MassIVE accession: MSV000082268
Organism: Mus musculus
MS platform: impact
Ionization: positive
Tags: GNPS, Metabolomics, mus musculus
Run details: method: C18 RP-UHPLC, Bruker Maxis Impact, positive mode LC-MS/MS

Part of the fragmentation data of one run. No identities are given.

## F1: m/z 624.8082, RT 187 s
[622.0278] 1.00; [623.0308] 0.17; [540.0049] 0.11; [203.1018] 0.05; [477.9877] 0.04; [558.0145] 0.04; [475.9928] 0.02; [393.9698] 0.02

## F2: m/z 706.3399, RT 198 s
[203.1021] 1.00; [136.0749] 0.22; [235.1431] 0.19; [497.2706] 0.09; [204.1047] 0.09; [183.1491] 0.08; [263.1393] 0.07; [369.2128] 0.06; [351.2026] 0.05; [660.3351] 0.05; [211.1430] 0.05; [274.1382] 0.05; [268.1643] 0.05; [70.0655] 0.05

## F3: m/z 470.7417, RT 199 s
[136.0748] 1.00; [183.1485] 0.33; [235.1425] 0.21; [268.1649] 0.16; [182.0802] 0.14; [211.1428] 0.14; [165.0540] 0.13; [137.0781] 0.10; [247.1064] 0.09; [293.1121] 0.08; [351.2013] 0.08; [70.0663] 0.05; [369.2134] 0.05; [292.1284] 0.05

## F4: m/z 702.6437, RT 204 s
[147.0770] 1.00; [130.0504] 0.84; [173.1294] 0.73; [226.1201] 0.43; [354.2159] 0.35; [201.1244] 0.32; [129.1029] 0.28; [425.2538] 0.28; [524.3223] 0.22; [216.0994] 0.15; [183.1498] 0.14; [198.1249] 0.13; [216.1356] 0.13; [470.7798] 0.12

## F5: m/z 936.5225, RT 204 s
[936.5212] 1.00; [781.9728] 0.29; [354.2159] 0.25; [782.4739] 0.25; [732.4377] 0.23; [732.9408] 0.18; [226.1194] 0.17; [173.1289] 0.16; [843.4976] 0.14; [782.9756] 0.13; [524.3229] 0.13; [425.2542] 0.12; [733.4418] 0.11; [730.4142] 0.10

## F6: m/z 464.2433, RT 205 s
[136.0762] 1.00; [156.0771] 0.86; [155.0824] 0.59; [217.1351] 0.44; [110.0725] 0.34; [337.2253] 0.24; [423.2359] 0.22; [183.1505] 0.22; [120.0810] 0.21; [366.2176] 0.19; [70.0664] 0.16; [233.1306] 0.16; [365.2192] 0.16; [252.1361] 0.15

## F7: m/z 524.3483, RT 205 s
[169.1345] 1.00; [197.1298] 0.71; [213.1615] 0.25; [185.1652] 0.23; [312.1935] 0.21; [310.2132] 0.16; [116.0711] 0.15; [136.0756] 0.13; [170.1371] 0.09; [198.1330] 0.09; [86.0974] 0.08; [249.1612] 0.08; [211.1469] 0.08; [215.1393] 0.08

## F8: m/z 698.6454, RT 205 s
[147.0771] 1.00; [130.0502] 0.95; [173.1295] 0.87; [226.1201] 0.53; [354.2155] 0.42; [201.1243] 0.41; [425.2544] 0.36; [129.1023] 0.34; [524.3228] 0.29; [198.1252] 0.20; [84.0460] 0.18; [216.0992] 0.17; [70.0668] 0.17; [183.1507] 0.16

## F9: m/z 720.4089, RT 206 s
[173.1306] 1.00; [201.0898] 0.86; [200.1054] 0.77; [226.1216] 0.59; [354.2184] 0.54; [218.1163] 0.45; [201.1252] 0.43; [425.2586] 0.41; [524.3266] 0.34; [129.1039] 0.31; [101.0724] 0.26; [169.1358] 0.23; [198.1267] 0.23; [84.0461] 0.22

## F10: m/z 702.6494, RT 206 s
[147.0777] 1.00; [130.0513] 0.82; [173.1306] 0.79; [226.1213] 0.43; [354.2184] 0.36; [129.1034] 0.33; [201.1260] 0.29; [425.2573] 0.22; [183.1511] 0.18; [524.3267] 0.17; [216.1012] 0.17; [198.1262] 0.17; [70.0666] 0.16; [169.1353] 0.15

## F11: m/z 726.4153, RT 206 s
[169.1357] 1.00; [185.1672] 0.94; [147.0780] 0.66; [226.1214] 0.63; [524.3273] 0.55; [425.2565] 0.55; [197.1310] 0.53; [354.2189] 0.47; [213.1621] 0.46; [130.0516] 0.43; [198.1279] 0.22; [621.3807] 0.22; [720.4502] 0.20; [233.1311] 0.19

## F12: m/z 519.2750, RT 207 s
[110.0725] 1.00; [217.0844] 0.96; [189.0890] 0.73; [171.0784] 0.68; [251.1530] 0.56; [223.1580] 0.47; [187.1105] 0.42; [494.2437] 0.36; [129.0681] 0.32; [244.0953] 0.30; [343.1650] 0.29; [229.1209] 0.26; [365.1980] 0.26; [116.0723] 0.20

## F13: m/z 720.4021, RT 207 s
[173.1291] 1.00; [200.1037] 0.76; [201.0878] 0.72; [226.1201] 0.59; [354.2160] 0.53; [201.1230] 0.44; [218.1148] 0.40; [425.2534] 0.39; [129.1024] 0.36; [524.3233] 0.31; [101.0713] 0.27; [84.0454] 0.26; [216.0992] 0.22; [198.1250] 0.21

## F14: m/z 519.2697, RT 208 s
[110.0718] 1.00; [189.0876] 0.69; [217.0828] 0.67; [171.0769] 0.63; [223.1561] 0.55; [251.1514] 0.47; [187.1078] 0.44; [365.1956] 0.30; [244.0934] 0.26; [494.2385] 0.26; [129.0660] 0.24; [136.0762] 0.23; [229.1207] 0.23; [343.1634] 0.22

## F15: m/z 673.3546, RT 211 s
[259.1277] 1.00; [217.1321] 0.18; [260.1304] 0.13; [503.2479] 0.13; [245.1279] 0.09; [268.1642] 0.09; [162.0754] 0.06; [406.1966] 0.06; [171.1123] 0.04; [504.2527] 0.04; [387.2370] 0.03; [70.0655] 0.03; [415.2324] 0.03; [673.3534] 0.03

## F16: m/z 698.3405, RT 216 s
[350.1697] 1.00; [185.0914] 0.35; [253.1171] 0.25; [351.1727] 0.22; [157.0961] 0.21; [166.0855] 0.20; [120.0796] 0.18; [596.3375] 0.16; [136.0747] 0.13; [70.0660] 0.10; [497.2697] 0.10; [197.1270] 0.09; [332.1580] 0.08; [369.2123] 0.07

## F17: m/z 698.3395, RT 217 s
[350.1684] 1.00; [185.0903] 0.39; [253.1163] 0.32; [157.0954] 0.25; [166.0847] 0.24; [120.0802] 0.22; [351.1722] 0.18; [596.3381] 0.16; [136.0743] 0.15; [70.0657] 0.15; [197.1266] 0.12; [183.1480] 0.11; [497.2697] 0.10; [268.1646] 0.09

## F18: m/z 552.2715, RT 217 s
[136.0746] 1.00; [299.1365] 0.49; [327.1316] 0.27; [183.1479] 0.26; [182.0800] 0.19; [268.1649] 0.15; [292.1262] 0.14; [293.1136] 0.14; [165.0529] 0.12; [247.1069] 0.11; [211.1436] 0.10; [351.2037] 0.09; [300.1395] 0.09; [137.0779] 0.08

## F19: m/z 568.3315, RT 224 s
[169.1320] 1.00; [197.1270] 0.49; [155.0816] 0.12; [70.0655] 0.12; [310.2089] 0.09; [170.1342] 0.08; [136.0748] 0.07; [568.3290] 0.06; [367.2293] 0.05; [116.0693] 0.05; [393.2200] 0.05; [410.2501] 0.05; [217.1320] 0.05; [129.1014] 0.04

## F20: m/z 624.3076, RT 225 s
[622.0245] 1.00; [540.0015] 0.12; [477.9857] 0.05; [558.0115] 0.04; [475.9899] 0.03; [393.9676] 0.02

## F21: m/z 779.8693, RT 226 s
[350.1685] 1.00; [235.1418] 0.27; [185.0903] 0.26; [136.0741] 0.24; [351.1715] 0.21; [253.1162] 0.19; [157.0955] 0.16; [497.2682] 0.15; [263.1360] 0.14; [120.0799] 0.10; [183.1476] 0.10; [166.0850] 0.10; [660.3308] 0.09; [421.2052] 0.09

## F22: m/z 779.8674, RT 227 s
[350.1674] 1.00; [136.0741] 0.32; [235.1408] 0.31; [185.0900] 0.29; [253.1157] 0.25; [351.1716] 0.22; [157.0951] 0.18; [263.1357] 0.13; [497.2675] 0.13; [166.0845] 0.13; [183.1473] 0.13; [120.0790] 0.12; [369.2102] 0.10; [211.1419] 0.09

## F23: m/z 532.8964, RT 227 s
[136.0737] 1.00; [235.1408] 0.33; [120.0793] 0.15; [137.0778] 0.13; [129.0998] 0.11; [399.6744] 0.10; [458.1819] 0.08; [421.6830] 0.08; [457.6784] 0.08; [70.0653] 0.07; [436.1703] 0.06; [236.1416] 0.06; [263.1358] 0.06; [400.1751] 0.06

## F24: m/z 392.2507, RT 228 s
[120.0793] 1.00; [233.1620] 0.35; [86.0960] 0.20; [245.1834] 0.11; [121.0821] 0.09; [234.1649] 0.05; [199.1777] 0.04; [261.1592] 0.03; [103.0536] 0.03; [132.1007] 0.02

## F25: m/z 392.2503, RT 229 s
[120.0792] 1.00; [233.1618] 0.21; [86.0959] 0.15; [121.0823] 0.08; [245.1830] 0.06; [234.1649] 0.03; [103.0529] 0.02

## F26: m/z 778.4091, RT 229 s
[292.1256] 1.00; [136.0737] 0.86; [421.1669] 0.58; [181.0949] 0.50; [778.4086] 0.45; [568.3283] 0.29; [169.1312] 0.25; [197.1253] 0.24; [275.0992] 0.23; [568.8289] 0.22; [769.4260] 0.21; [293.1277] 0.17; [422.1698] 0.16; [258.1049] 0.15

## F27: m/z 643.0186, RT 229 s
[136.0737] 1.00; [249.1563] 0.61; [351.1985] 0.35; [183.1460] 0.33; [86.0965] 0.29; [268.1629] 0.26; [464.7503] 0.25; [155.0793] 0.25; [129.0998] 0.24; [530.3339] 0.24; [211.1415] 0.23; [277.1499] 0.20; [379.1938] 0.18; [240.1689] 0.17

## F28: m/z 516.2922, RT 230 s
[116.0695] 1.00; [136.0739] 0.62; [110.0700] 0.61; [343.1572] 0.41; [229.1155] 0.36; [201.1211] 0.32; [245.1122] 0.30; [365.1897] 0.29; [181.0954] 0.28; [70.0659] 0.25; [86.0951] 0.21; [494.2283] 0.20; [169.1314] 0.20; [292.1260] 0.18

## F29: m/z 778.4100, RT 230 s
[136.0741] 1.00; [292.1257] 1.00; [181.0949] 0.61; [421.1678] 0.57; [778.4105] 0.36; [169.1322] 0.29; [568.3292] 0.26; [197.1263] 0.26; [769.4288] 0.24; [568.8314] 0.21; [275.0995] 0.21; [293.1281] 0.17; [422.1714] 0.15; [428.2099] 0.13

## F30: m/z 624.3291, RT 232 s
[622.0226] 1.00; [540.0003] 0.12; [558.0104] 0.05; [477.9840] 0.04; [217.0796] 0.03; [475.9886] 0.03; [393.9659] 0.02; [116.0691] 0.02; [455.9818] 0.02

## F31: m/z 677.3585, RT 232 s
[245.1251] 1.00; [217.1306] 0.91; [360.1877] 0.83; [120.0788] 0.43; [219.1461] 0.41; [247.1413] 0.40; [263.1353] 0.32; [169.0955] 0.29; [316.1605] 0.28; [431.2249] 0.27; [246.1280] 0.23; [116.0692] 0.18; [213.1216] 0.17; [361.1908] 0.17

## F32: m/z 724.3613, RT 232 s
[233.1468] 1.00; [326.1667] 0.73; [169.1312] 0.48; [197.1260] 0.43; [542.7458] 0.27; [215.1361] 0.26; [475.2146] 0.22; [543.2444] 0.21; [658.8140] 0.18; [570.2849] 0.18; [132.1003] 0.17; [551.7496] 0.17; [671.3322] 0.16; [187.1416] 0.16

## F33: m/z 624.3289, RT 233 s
[622.0221] 1.00; [539.9998] 0.12; [116.0691] 0.11; [217.0792] 0.10; [189.0852] 0.05; [110.0700] 0.05; [477.9835] 0.05; [558.0111] 0.04; [171.0740] 0.03; [183.1475] 0.03; [251.1476] 0.03; [211.1415] 0.03; [365.1888] 0.03; [494.2296] 0.03

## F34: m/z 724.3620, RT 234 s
[233.1468] 1.00; [326.1677] 0.61; [169.1315] 0.44; [197.1264] 0.42; [542.7438] 0.25; [475.2122] 0.21; [132.1001] 0.21; [215.1357] 0.19; [658.8155] 0.19; [216.0952] 0.19; [346.1712] 0.18; [327.1694] 0.18; [86.0961] 0.16; [570.2822] 0.15

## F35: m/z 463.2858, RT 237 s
[120.0789] 1.00; [191.1150] 0.79; [219.1093] 0.34; [86.0958] 0.21; [245.1823] 0.18; [192.1181] 0.10; [121.0822] 0.09; [233.1606] 0.09; [220.1136] 0.04; [261.1561] 0.04; [132.1006] 0.03; [246.1853] 0.02

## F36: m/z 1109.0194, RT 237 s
[1109.0204] 1.00; [415.2291] 0.91; [950.9480] 0.44; [951.4490] 0.40; [212.1001] 0.38; [951.9507] 0.24; [416.2321] 0.23; [211.1413] 0.22; [183.1467] 0.15; [422.2346] 0.12; [845.4004] 0.12; [952.4514] 0.11; [527.2402] 0.11; [546.2679] 0.10

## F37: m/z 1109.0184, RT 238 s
[415.2284] 1.00; [1109.0186] 0.54; [212.0997] 0.49; [950.9462] 0.34; [951.4464] 0.30; [211.1409] 0.27; [416.2312] 0.24; [183.1460] 0.19; [951.9473] 0.18; [422.2354] 0.14; [316.1458] 0.12; [527.2383] 0.11; [845.3978] 0.11; [546.2677] 0.10

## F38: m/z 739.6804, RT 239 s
[188.0676] 1.00; [212.0997] 0.53; [183.1460] 0.45; [205.0942] 0.45; [86.0968] 0.23; [415.2302] 0.21; [211.1402] 0.21; [189.0707] 0.18; [136.0736] 0.16; [159.0887] 0.15; [318.1768] 0.14; [146.0569] 0.12; [184.1049] 0.12; [203.0643] 0.11

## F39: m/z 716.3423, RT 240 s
[233.1240] 1.00; [442.1908] 0.84; [136.0732] 0.65; [261.1190] 0.65; [345.1400] 0.43; [617.2952] 0.32; [443.1928] 0.29; [357.1485] 0.25; [234.1279] 0.19; [470.2290] 0.19; [228.1296] 0.18; [243.1039] 0.18; [504.2141] 0.18; [70.0658] 0.15

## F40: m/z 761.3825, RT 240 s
[392.1856] 1.00; [323.1673] 0.54; [410.1966] 0.51; [747.8583] 0.46; [380.1672] 0.45; [269.1019] 0.42; [295.1340] 0.41; [244.1254] 0.40; [673.3326] 0.39; [682.8414] 0.36; [640.3600] 0.33; [120.0781] 0.33; [397.1616] 0.33; [748.3643] 0.32

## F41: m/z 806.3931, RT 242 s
[806.3922] 1.00; [491.2403] 0.99; [227.0978] 0.77; [326.1644] 0.49; [169.0934] 0.35; [492.2439] 0.26; [641.3179] 0.24; [316.1594] 0.22; [638.3062] 0.17; [141.0986] 0.16; [542.2532] 0.15; [120.0789] 0.14; [265.1497] 0.14; [245.1228] 0.14

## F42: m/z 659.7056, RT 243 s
[129.0990] 1.00; [159.0877] 0.93; [439.7349] 0.42; [496.2771] 0.35; [539.3010] 0.32; [200.1345] 0.31; [130.0617] 0.28; [595.8405] 0.26; [440.2396] 0.23; [315.1378] 0.19; [231.1639] 0.19; [101.0682] 0.18; [496.7783] 0.16; [298.1123] 0.16

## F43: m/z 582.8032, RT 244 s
[243.1647] 1.00; [217.0764] 0.89; [110.0683] 0.60; [189.0823] 0.53; [171.0715] 0.44; [494.2241] 0.34; [365.1845] 0.25; [251.1445] 0.25; [187.1027] 0.23; [316.1426] 0.21; [223.1487] 0.21; [466.2309] 0.20; [244.0860] 0.17; [565.2972] 0.16

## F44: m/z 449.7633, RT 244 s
[120.0782] 1.00; [130.0477] 0.81; [171.1445] 0.69; [342.1743] 0.54; [199.1400] 0.54; [147.0732] 0.53; [217.1282] 0.50; [195.1064] 0.37; [245.1224] 0.37; [72.0796] 0.26; [70.0647] 0.24; [260.1543] 0.22; [167.1139] 0.18; [427.2633] 0.17

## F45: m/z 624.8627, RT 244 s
[622.0142] 1.00; [623.0172] 0.17; [539.9929] 0.11; [169.1289] 0.07; [477.9765] 0.04; [558.0036] 0.04; [197.1232] 0.04; [229.1480] 0.03; [475.9816] 0.02

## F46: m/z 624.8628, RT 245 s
[622.0157] 1.00; [623.0188] 0.17; [539.9942] 0.11; [477.9796] 0.04; [558.0038] 0.04; [169.1296] 0.03; [475.9818] 0.02; [393.9619] 0.02; [455.9771] 0.02

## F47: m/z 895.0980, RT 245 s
[640.3526] 1.00; [392.1844] 0.75; [323.1641] 0.58; [410.1956] 0.48; [641.3566] 0.39; [491.2493] 0.31; [601.3203] 0.26; [526.2590] 0.25; [295.1341] 0.22; [883.4204] 0.20; [395.2188] 0.19; [685.8097] 0.19; [393.1867] 0.18; [509.2629] 0.18

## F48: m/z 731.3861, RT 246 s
[187.1395] 1.00; [215.1340] 0.36; [116.0674] 0.18; [211.1391] 0.13; [188.1421] 0.11; [110.0685] 0.10; [183.1440] 0.10; [431.2042] 0.09; [326.1996] 0.09; [427.2443] 0.08; [494.2269] 0.07; [251.1436] 0.06; [316.1807] 0.06; [217.0773] 0.06

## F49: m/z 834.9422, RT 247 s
[292.1225] 1.00; [834.9407] 0.75; [421.1626] 0.71; [136.0722] 0.71; [229.1490] 0.67; [181.0927] 0.42; [624.8643] 0.33; [625.3636] 0.24; [169.1291] 0.20; [275.0966] 0.19; [197.1240] 0.18; [730.3608] 0.17; [422.1673] 0.15; [258.1028] 0.14

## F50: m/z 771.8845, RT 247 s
[545.2219] 1.00; [262.0969] 0.72; [256.1382] 0.48; [399.1566] 0.46; [284.1323] 0.44; [147.0730] 0.35; [249.1544] 0.31; [136.0721] 0.30; [546.2245] 0.29; [159.0877] 0.26; [130.0472] 0.24; [659.2628] 0.24; [351.1951] 0.23; [405.2035] 0.20

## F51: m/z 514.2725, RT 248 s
[335.2300] 1.00; [353.2380] 0.47; [126.0173] 0.46; [478.2531] 0.42; [460.2444] 0.26; [336.2297] 0.21; [227.1378] 0.20; [371.2517] 0.18; [317.2178] 0.17; [145.0977] 0.14; [354.2465] 0.13; [496.2570] 0.13; [307.2371] 0.12; [209.1271] 0.12

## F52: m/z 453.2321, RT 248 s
[120.0777] 1.00; [217.1282] 0.62; [227.0972] 0.60; [245.1225] 0.43; [166.0819] 0.38; [199.1029] 0.36; [326.1626] 0.14; [70.0646] 0.13; [72.0800] 0.13; [143.1142] 0.13; [218.1313] 0.11; [268.1592] 0.11; [171.1081] 0.10; [86.0950] 0.09

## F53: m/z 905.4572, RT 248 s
[491.2392] 1.00; [735.3555] 0.71; [905.4580] 0.45; [326.1638] 0.37; [736.3586] 0.34; [227.0971] 0.32; [492.2420] 0.28; [570.2797] 0.16; [471.2131] 0.15; [740.3825] 0.15; [245.1227] 0.15; [217.1283] 0.14; [268.1590] 0.13; [737.3622] 0.08

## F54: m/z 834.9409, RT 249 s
[292.1219] 1.00; [229.1490] 0.72; [136.0726] 0.67; [421.1622] 0.67; [834.9388] 0.45; [181.0927] 0.42; [624.8623] 0.28; [625.3639] 0.27; [275.0959] 0.21; [197.1241] 0.21; [169.1298] 0.21; [258.1029] 0.16; [293.1222] 0.15; [617.2762] 0.13

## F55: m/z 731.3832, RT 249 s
[187.1398] 1.00; [215.1344] 0.46; [116.0677] 0.16; [211.1389] 0.15; [188.1423] 0.13; [247.1588] 0.11; [110.0686] 0.10; [183.1443] 0.10; [326.1985] 0.10; [197.1242] 0.08; [169.1276] 0.08; [86.0944] 0.08; [326.1614] 0.08; [245.1102] 0.08

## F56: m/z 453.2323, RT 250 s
[120.0780] 1.00; [217.1283] 0.65; [227.0972] 0.63; [245.1221] 0.48; [199.1034] 0.39; [166.0825] 0.39; [326.1642] 0.15; [70.0644] 0.14; [72.0800] 0.14; [143.1139] 0.14; [171.1086] 0.13; [218.1315] 0.13; [121.0815] 0.11; [268.1585] 0.11

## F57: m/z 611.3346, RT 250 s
[245.1077] 1.00; [296.1903] 0.31; [197.1238] 0.29; [583.3118] 0.21; [342.1738] 0.19; [395.2560] 0.17; [169.1294] 0.17; [455.2550] 0.16; [246.1096] 0.12; [492.3088] 0.11; [427.2610] 0.09; [120.0785] 0.09; [584.3140] 0.07; [472.2813] 0.07

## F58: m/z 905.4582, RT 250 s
[491.2394] 1.00; [735.3553] 0.65; [326.1641] 0.39; [905.4570] 0.37; [227.0973] 0.35; [736.3589] 0.30; [492.2417] 0.28; [570.2803] 0.17; [471.2157] 0.16; [245.1219] 0.16; [217.1280] 0.16; [268.1593] 0.15; [740.3828] 0.13; [265.1482] 0.10

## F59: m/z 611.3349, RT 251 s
[245.1076] 1.00; [296.1909] 0.31; [197.1243] 0.30; [169.1292] 0.19; [342.1737] 0.19; [583.3115] 0.18; [120.0778] 0.15; [395.2545] 0.14; [455.2563] 0.13; [246.1108] 0.12; [427.2602] 0.09; [148.0567] 0.08; [584.3143] 0.07; [297.1930] 0.07

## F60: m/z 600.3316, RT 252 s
[136.0726] 1.00; [183.1450] 0.42; [339.1950] 0.30; [120.0780] 0.28; [132.0990] 0.24; [129.0991] 0.21; [86.0950] 0.17; [211.1390] 0.17; [101.0689] 0.13; [591.3015] 0.13; [478.2190] 0.12; [582.3138] 0.11; [207.1069] 0.10; [568.3177] 0.10

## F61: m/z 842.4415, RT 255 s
[279.1272] 1.00; [307.1212] 0.90; [229.1496] 0.75; [624.8639] 0.52; [169.1292] 0.45; [136.0728] 0.44; [197.1240] 0.40; [625.3652] 0.37; [436.1622] 0.36; [842.4442] 0.33; [280.1317] 0.20; [308.1260] 0.17; [310.2072] 0.17; [625.8688] 0.14

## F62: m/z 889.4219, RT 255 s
[392.1847] 1.00; [640.3540] 0.90; [323.1635] 0.64; [410.1958] 0.44; [491.2498] 0.41; [641.3553] 0.34; [395.2201] 0.34; [677.2946] 0.34; [120.0783] 0.31; [677.7957] 0.30; [874.4067] 0.30; [572.2318] 0.29; [226.1134] 0.29; [526.2606] 0.28

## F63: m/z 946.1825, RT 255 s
[330.1955] 1.00; [249.1543] 0.72; [136.0724] 0.46; [405.2048] 0.33; [641.3760] 0.31; [277.1479] 0.31; [431.2422] 0.25; [199.1044] 0.24; [462.2231] 0.22; [233.1448] 0.20; [101.0689] 0.19; [292.1210] 0.19; [331.1982] 0.19; [312.1848] 0.18

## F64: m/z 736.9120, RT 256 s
[259.1229] 1.00; [211.1392] 0.32; [296.1895] 0.30; [260.1234] 0.27; [245.1103] 0.27; [706.3734] 0.23; [217.0767] 0.23; [583.3066] 0.22; [216.0922] 0.22; [183.1445] 0.19; [217.1285] 0.19; [197.1251] 0.19; [441.2959] 0.19; [120.0782] 0.17

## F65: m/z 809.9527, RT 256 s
[169.1295] 1.00; [258.1024] 0.94; [809.9528] 0.86; [230.1081] 0.82; [681.4045] 0.74; [342.2314] 0.71; [681.9062] 0.65; [197.1231] 0.65; [240.0928] 0.51; [800.9484] 0.50; [801.4491] 0.49; [338.1284] 0.38; [437.1948] 0.37; [183.1452] 0.34

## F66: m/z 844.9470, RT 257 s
[234.1034] 1.00; [217.0770] 0.91; [557.3162] 0.90; [216.0936] 0.74; [615.3168] 0.65; [242.1435] 0.52; [211.1390] 0.50; [183.1450] 0.46; [347.1851] 0.43; [615.8187] 0.41; [324.2206] 0.37; [558.3211] 0.37; [809.3631] 0.37; [671.8589] 0.36

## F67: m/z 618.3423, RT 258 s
[539.9939] 1.00; [259.1225] 0.87; [477.9783] 0.45; [558.0027] 0.36; [197.1230] 0.33; [296.1902] 0.26; [393.9619] 0.22; [475.9840] 0.21; [342.1738] 0.18; [583.3111] 0.18; [455.9775] 0.17; [455.2537] 0.15; [162.0723] 0.15; [413.9684] 0.15

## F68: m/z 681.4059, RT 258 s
[169.1294] 1.00; [197.1238] 0.63; [681.4045] 0.44; [342.2309] 0.22; [183.1450] 0.19; [310.2065] 0.14; [211.1390] 0.14; [559.3189] 0.13; [170.1325] 0.12; [615.8582] 0.12; [510.7921] 0.10; [616.3612] 0.09; [367.2266] 0.09; [559.8187] 0.09

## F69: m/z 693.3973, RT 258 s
[187.1397] 1.00; [147.0726] 0.82; [260.1544] 0.55; [593.2927] 0.43; [130.0467] 0.43; [243.1659] 0.31; [507.2837] 0.29; [211.1388] 0.29; [110.0686] 0.27; [86.0955] 0.27; [693.3987] 0.25; [565.2976] 0.25; [343.1551] 0.22; [183.1432] 0.21

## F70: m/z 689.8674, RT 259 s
[187.1395] 1.00; [243.1651] 0.35; [147.0715] 0.28; [593.2934] 0.26; [215.1331] 0.23; [183.1461] 0.20; [260.1546] 0.20; [110.0688] 0.19; [211.1397] 0.18; [130.0468] 0.17; [86.0955] 0.12; [565.2932] 0.12; [343.1532] 0.11; [229.1129] 0.11

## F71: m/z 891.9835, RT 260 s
[891.9839] 1.00; [292.1225] 0.98; [421.1628] 0.69; [136.0722] 0.60; [342.2312] 0.40; [181.0928] 0.39; [681.4041] 0.34; [681.9053] 0.25; [169.1296] 0.21; [197.1240] 0.21; [730.3622] 0.19; [275.0963] 0.19; [211.1391] 0.16; [293.1260] 0.16

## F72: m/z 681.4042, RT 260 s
[169.1296] 1.00; [197.1236] 0.64; [681.4033] 0.33; [183.1446] 0.21; [342.2313] 0.20; [211.1395] 0.13; [70.0642] 0.12; [510.7935] 0.11; [310.2054] 0.11; [170.1321] 0.10; [198.1267] 0.09; [559.3182] 0.08; [367.2257] 0.07; [616.3613] 0.07

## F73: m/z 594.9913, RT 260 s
[136.0722] 1.00; [292.1224] 0.60; [181.0927] 0.47; [421.1631] 0.26; [169.1293] 0.23; [183.1445] 0.22; [197.1228] 0.17; [275.0968] 0.16; [70.0652] 0.14; [132.0987] 0.13; [86.0949] 0.13; [258.1029] 0.11; [293.1254] 0.09; [264.1282] 0.08

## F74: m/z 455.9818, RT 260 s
[136.0724] 1.00; [181.0919] 0.28; [292.1228] 0.24; [169.1299] 0.12; [147.0396] 0.11; [421.1636] 0.10; [424.1811] 0.10; [227.0963] 0.10; [86.0956] 0.09; [155.0773] 0.09; [409.1979] 0.08; [275.0986] 0.08; [127.0838] 0.07; [91.0529] 0.06

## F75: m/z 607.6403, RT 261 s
[136.0721] 1.00; [181.0932] 0.27; [292.1248] 0.17; [137.0746] 0.11; [147.0405] 0.09; [602.3167] 0.07; [275.0977] 0.06; [119.0472] 0.06; [169.1269] 0.05; [197.1238] 0.04; [182.0973] 0.04; [507.2562] 0.04; [258.1028] 0.04; [258.0678] 0.04

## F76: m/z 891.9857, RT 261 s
[292.1227] 1.00; [136.0727] 0.65; [891.9856] 0.65; [421.1632] 0.61; [181.0936] 0.43; [342.2320] 0.37; [681.4042] 0.26; [169.1301] 0.23; [197.1234] 0.21; [681.9075] 0.20; [275.0968] 0.18; [211.1396] 0.18; [183.1449] 0.16; [258.1022] 0.15

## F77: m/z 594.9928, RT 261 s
[136.0726] 1.00; [181.0934] 0.67; [292.1241] 0.58; [421.1617] 0.26; [183.1457] 0.26; [169.1301] 0.22; [86.0952] 0.21; [593.3174] 0.21; [197.1251] 0.20; [258.1026] 0.19; [70.0647] 0.16; [132.0987] 0.12; [310.2042] 0.11; [342.2318] 0.11

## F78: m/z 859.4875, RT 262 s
[859.4878] 1.00; [258.1030] 0.79; [230.1085] 0.66; [169.1296] 0.58; [730.9390] 0.54; [197.1240] 0.49; [731.4414] 0.47; [850.9857] 0.46; [850.4833] 0.42; [615.8600] 0.40; [437.1953] 0.37; [231.1649] 0.36; [441.2982] 0.36; [240.0928] 0.34

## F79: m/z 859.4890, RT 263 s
[258.1039] 1.00; [230.1080] 0.80; [859.4913] 0.78; [169.1298] 0.70; [730.9428] 0.62; [197.1250] 0.59; [850.9880] 0.45; [240.0937] 0.39; [231.1663] 0.37; [437.1971] 0.36; [731.4425] 0.35; [212.0981] 0.35; [559.3200] 0.34; [850.4884] 0.33

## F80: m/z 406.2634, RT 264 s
[120.0786] 1.00; [86.0961] 0.24; [146.1145] 0.21; [233.1591] 0.19; [121.0801] 0.11; [183.1440] 0.06; [259.1948] 0.05; [144.0607] 0.05

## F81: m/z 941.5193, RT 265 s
[941.5198] 1.00; [292.1232] 0.70; [421.1642] 0.59; [136.0728] 0.34; [441.2989] 0.25; [181.0934] 0.23; [730.9397] 0.20; [730.3642] 0.20; [825.9385] 0.17; [731.4402] 0.16; [826.4409] 0.16; [882.9817] 0.15; [882.4809] 0.14; [231.1656] 0.14

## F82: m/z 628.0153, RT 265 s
[136.0727] 1.00; [292.1237] 0.67; [181.0932] 0.50; [231.1652] 0.37; [421.1641] 0.34; [86.0951] 0.30; [169.1298] 0.29; [197.1240] 0.20; [275.0968] 0.18; [183.1447] 0.16; [293.1263] 0.14; [258.1028] 0.13; [118.0844] 0.11; [137.0759] 0.10

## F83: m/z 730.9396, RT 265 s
[169.1302] 1.00; [197.1243] 0.75; [730.9415] 0.41; [559.3184] 0.29; [615.8593] 0.29; [231.1653] 0.24; [510.7937] 0.24; [616.3615] 0.23; [559.8203] 0.21; [310.2061] 0.19; [211.1392] 0.18; [672.4016] 0.16; [511.2946] 0.15; [672.9037] 0.14

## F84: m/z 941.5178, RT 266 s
[941.5187] 1.00; [292.1228] 1.00; [421.1629] 0.73; [136.0721] 0.54; [181.0931] 0.37; [441.2979] 0.32; [730.9374] 0.22; [730.3622] 0.21; [231.1651] 0.20; [197.1245] 0.19; [211.1389] 0.18; [825.9388] 0.18; [275.0968] 0.17; [293.1260] 0.17

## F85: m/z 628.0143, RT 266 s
[136.0726] 1.00; [183.1450] 1.00; [342.2313] 0.76; [593.2923] 0.75; [211.1396] 0.65; [292.1231] 0.63; [181.0934] 0.47; [565.2968] 0.46; [343.1550] 0.43; [421.1626] 0.35; [86.0953] 0.35; [110.0687] 0.32; [231.1648] 0.30; [70.0644] 0.29

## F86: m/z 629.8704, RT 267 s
[183.1451] 1.00; [211.1397] 0.75; [342.2319] 0.68; [136.0724] 0.60; [593.2926] 0.58; [292.1227] 0.48; [181.0935] 0.39; [343.1548] 0.38; [565.2979] 0.38; [86.0952] 0.29; [70.0645] 0.28; [229.1136] 0.26; [507.2816] 0.24; [110.0691] 0.24

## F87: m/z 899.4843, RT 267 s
[279.1279] 1.00; [307.1217] 0.95; [899.4849] 0.76; [436.1620] 0.58; [681.4038] 0.48; [342.2318] 0.48; [169.1294] 0.36; [681.9046] 0.34; [197.1239] 0.34; [136.0726] 0.26; [682.4064] 0.21; [310.2062] 0.21; [745.3617] 0.20; [211.1383] 0.19

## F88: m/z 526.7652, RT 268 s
[120.0780] 1.00; [217.1283] 0.45; [227.0974] 0.43; [219.1441] 0.37; [166.0825] 0.34; [245.1227] 0.28; [247.1386] 0.25; [199.1041] 0.19; [169.0929] 0.18; [471.2115] 0.11; [70.0648] 0.11; [318.1742] 0.10; [326.1635] 0.10; [316.1574] 0.10

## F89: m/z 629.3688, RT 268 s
[183.1449] 1.00; [342.2308] 0.74; [211.1391] 0.68; [593.2929] 0.59; [343.1523] 0.56; [565.2986] 0.47; [110.0679] 0.35; [136.0736] 0.32; [292.1226] 0.27; [245.1812] 0.27; [444.7610] 0.26; [507.2803] 0.26; [594.2982] 0.23; [365.1873] 0.23

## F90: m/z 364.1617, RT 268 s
[120.0779] 1.00; [326.1347] 0.36; [103.0525] 0.18; [285.1181] 0.13; [262.1189] 0.09; [121.0827] 0.08; [340.1372] 0.07; [341.1473] 0.07; [222.0966] 0.06; [317.1288] 0.06; [294.1301] 0.06; [335.1494] 0.05; [284.1301] 0.05; [221.0879] 0.04

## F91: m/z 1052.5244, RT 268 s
[491.2397] 1.00; [735.3564] 0.74; [1052.5265] 0.43; [326.1643] 0.35; [736.3599] 0.34; [227.0973] 0.29; [492.2428] 0.27; [806.3914] 0.22; [570.2804] 0.18; [471.2139] 0.15; [562.2912] 0.15; [887.4491] 0.14; [217.1291] 0.13; [245.1217] 0.11
